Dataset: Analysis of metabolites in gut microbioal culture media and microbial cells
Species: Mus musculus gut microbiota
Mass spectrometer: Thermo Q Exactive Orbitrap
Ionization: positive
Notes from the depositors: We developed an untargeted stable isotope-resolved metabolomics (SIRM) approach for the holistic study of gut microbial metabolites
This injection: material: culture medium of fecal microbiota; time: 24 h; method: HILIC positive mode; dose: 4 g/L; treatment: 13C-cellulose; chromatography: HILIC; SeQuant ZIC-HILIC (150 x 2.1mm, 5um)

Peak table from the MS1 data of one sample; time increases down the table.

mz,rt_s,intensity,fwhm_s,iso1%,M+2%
228.1160,478,7.1e5,16,-,-
498.1388,478,5.0e5,7,-,-
385.0550,479,3.3e6,13,22,13
116.0538,479,1.6e6,17,-,-
302.0090,479,1.3e6,13,-,-
351.0675,479,1.1e6,13,-,-
333.0229,479,9.5e5,13,-,-
291.9598,479,9.3e5,14,-,-
202.0167,479,8.8e5,30,-,-
433.0760,479,8.5e5,10,-,-
135.1209,479,5.9e5,26,-,-
394.1273,479,5.4e5,14,-,-
231.1450,479,5.2e5,13,-,-
388.1281,479,4.8e5,6,-,-
146.0811,481,3.1e6,23,-,-
330.0129,481,3.1e6,13,-,-
284.0075,481,2.1e6,16,-,-
275.1380,481,2.1e6,14,-,-
552.2290,481,2.0e6,13,27,-
241.0639,481,1.7e6,11,-,-
717.2855,481,1.6e6,13,39,-
159.1128,481,1.3e6,31,-,-
258.1084,481,1.1e6,16,-,-
289.1026,481,1.1e6,17,-,-
321.1557,481,9.7e5,13,-,-
419.2136,481,8.6e5,16,-,-
194.0560,481,8.3e5,19,-,-
120.0657,481,6.4e5,20,-,-
388.2183,481,6.1e5,13,-,-
414.2338,481,5.0e5,36,-,-
163.0713,481,4.8e5,7,-,-
239.1024,482,5.6e6,10,13,-
289.9640,482,5.2e6,14,-,-
120.0810,482,4.7e6,9,-,-
277.0849,482,4.3e6,23,13,-
150.0583,482,4.3e6,9,-,-
179.1211,482,3.6e6,31,-,-
228.0322,482,2.2e6,11,-,-
199.0713,482,1.8e6,26,-,-
70.0660,482,1.3e6,33,-,-
